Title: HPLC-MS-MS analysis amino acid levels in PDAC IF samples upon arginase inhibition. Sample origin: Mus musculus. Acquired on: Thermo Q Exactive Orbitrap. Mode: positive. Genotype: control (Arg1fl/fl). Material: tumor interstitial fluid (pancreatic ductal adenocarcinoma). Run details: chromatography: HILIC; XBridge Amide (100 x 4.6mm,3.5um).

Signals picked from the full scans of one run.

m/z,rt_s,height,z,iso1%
453.1334,224,7.1e5,-,-
327.2527,224,6.5e5,1,30
121.0647,224,3.8e5,-,-
405.3204,224,3.2e5,-,-
113.2903,224,2.8e5,-,-
436.3996,224,2.8e5,-,-
257.0571,224,2.7e5,-,-
384.7719,224,2.7e5,2,66
308.2220,224,2.0e5,-,-
344.3156,224,2.0e5,-,-
149.0960,224,1.9e5,-,-
256.2270,224,1.8e5,-,-
105.0690,224,1.8e5,-,-
274.1914,224,1.5e5,-,-
331.1130,224,1.5e5,-,-
369.2626,224,1.4e5,-,-
308.2794,224,1.4e5,-,-
281.1017,224,1.3e5,-,-
101.0504,224,8.4e4,-,-
134.0963,224,8.0e4,-,-
118.3146,224,7.7e4,-,-
448.3370,225,5.8e5,2,57
367.2452,225,5.2e5,1,17
316.2844,225,3.8e5,1,32
356.3517,225,3.3e5,1,39
295.0129,225,3.3e5,-,-
372.3468,225,3.2e5,-,-
118.0650,225,3.0e5,-,-
450.2006,225,3.0e5,-,-
434.3832,225,2.7e5,-,-
413.3233,225,2.4e5,-,-
313.2733,225,2.2e5,-,-
105.0698,225,2.2e5,-,-
369.1695,225,1.5e5,-,-
280.1441,225,1.5e5,-,-
331.1301,225,1.5e5,-,-
279.0390,225,1.4e5,-,-
427.3024,226,5.8e5,1,19
408.3681,226,5.7e5,1,25
315.1102,226,4.2e5,1,20
